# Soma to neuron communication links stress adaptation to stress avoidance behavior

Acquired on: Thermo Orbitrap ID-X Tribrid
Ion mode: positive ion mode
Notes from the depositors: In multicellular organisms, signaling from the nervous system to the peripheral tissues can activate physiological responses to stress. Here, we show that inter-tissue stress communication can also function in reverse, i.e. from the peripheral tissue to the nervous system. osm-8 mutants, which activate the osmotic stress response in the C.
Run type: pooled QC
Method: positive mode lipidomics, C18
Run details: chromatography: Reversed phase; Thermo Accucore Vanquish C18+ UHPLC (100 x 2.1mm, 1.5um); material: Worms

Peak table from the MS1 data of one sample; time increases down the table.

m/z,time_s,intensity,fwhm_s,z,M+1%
708.4445,200,4.4e5,9,1,49
624.3868,200,4.4e5,12,1,43
648.3866,200,3.7e5,15,1,33
468.3894,200,3.4e5,14,-,-
393.7551,200,1.9e5,6,-,-
770.4598,200,1.9e5,29,-,-
316.3210,200,1.6e5,11,-,-
786.5033,202,8.0e5,8,1,44
642.3745,202,2.6e5,15,-,-
452.3735,202,1.4e5,18,-,-
508.3391,203,3.0e5,9,-,-
377.3261,203,3.0e5,29,-,-
688.4182,203,2.9e5,15,1,40
378.3578,203,1.6e5,18,-,-
286.2740,203,1.5e5,9,-,-
502.2905,205,4.2e5,8,-,-
289.2737,205,3.6e5,15,-,-
350.3265,205,3.3e5,21,-,-
424.3632,205,3.1e5,12,-,-
462.2695,205,2.3e5,135,-,-
714.4340,205,2.2e5,21,-,-
378.2122,206,1.3e6,318,-,-
702.4338,206,5.2e5,12,1,51
486.3457,206,3.7e5,6,-,-
476.2853,206,2.5e5,114,-,-
659.4113,206,2.2e5,21,-,-
417.3210,208,1.6e6,9,1,29
439.3029,208,1.6e6,11,1,30
462.3789,208,1.2e6,11,1,30
434.3475,208,6.7e5,9,1,24
333.2999,208,5.8e5,18,1,18
678.4335,208,5.0e5,6,-,-
310.2741,208,3.3e5,8,-,-
393.3363,208,3.1e5,20,-,-
718.4653,208,2.7e5,9,-,-
367.2842,208,2.6e5,11,-,-
265.2525,208,2.5e5,8,-,-
410.3629,208,2.2e5,17,-,-
323.2944,208,2.1e5,58,-,-
475.3739,208,2.0e5,9,-,-
269.1386,208,1.8e5,78,-,-
380.3370,208,1.6e5,12,-,-
357.2999,209,1.6e6,9,1,20
617.3559,209,1.6e6,6,1,30
506.3235,209,1.0e6,6,-,-
324.2897,209,4.1e5,8,-,-
425.7748,209,3.7e5,6,-,-
900.5229,209,3.0e5,55,1,56
297.2426,209,2.5e5,26,-,-
918.5335,209,2.3e5,44,1,53
416.3734,209,2.3e5,6,-,-
460.3632,209,2.2e5,9,-,-
747.4815,209,2.2e5,14,2,67
636.3868,209,2.0e5,17,-,-
563.3470,209,2.0e5,8,-,-
739.9715,209,1.7e5,27,2,112
882.5129,209,1.6e5,40,-,-
588.3771,209,1.5e5,12,-,-
616.3603,209,1.4e5,11,-,-
548.3709,211,1.2e6,6,1,30
716.4495,211,6.6e5,9,1,43
655.3980,211,4.8e5,6,2,83
710.4390,211,3.1e5,18,1,53
532.3383,211,2.8e5,11,-,-
662.9078,211,2.6e5,12,-,-
924.5218,211,2.4e5,26,1,52
908.5279,211,2.4e5,26,-,-
848.5077,211,2.0e5,38,-,-
650.4409,211,2.0e5,9,-,-
1323.8046,211,1.8e5,11,-,-
910.5427,211,1.7e5,52,-,-
816.4817,211,1.5e5,12,-,-
672.4235,212,1.5e6,17,1,34
589.3272,212,1.2e6,8,1,38
618.3784,212,6.8e5,9,1,46
439.3895,212,6.1e5,6,-,-
337.2737,212,3.6e5,18,-,-
397.3101,212,2.8e5,6,-,-
658.5100,212,2.6e5,17,-,-
934.5283,212,2.3e5,26,1,61
335.2945,212,2.0e5,23,-,-
379.3206,212,1.9e5,126,-,-
862.5056,212,1.8e5,87,-,-
870.5131,212,1.6e5,33,-,-
702.5356,212,1.5e5,38,-,-
796.9874,214,6.8e5,14,2,66
352.3210,214,6.4e5,8,-,-
798.4916,214,3.2e5,15,-,-
746.9794,214,3.0e5,20,1,50
578.3458,214,2.9e5,9,-,-
531.6607,214,2.3e5,14,3,85
881.5598,214,2.2e5,33,2,93
786.4711,214,2.2e5,6,-,-
831.5544,214,2.2e5,32,2,95
666.4354,214,2.1e5,9,-,-
722.4601,214,2.1e5,9,-,-
846.5122,214,1.8e5,56,-,-
382.3317,214,1.5e5,15,-,-
662.4032,215,1.6e6,11,1,35
648.4238,215,1.5e6,14,1,43
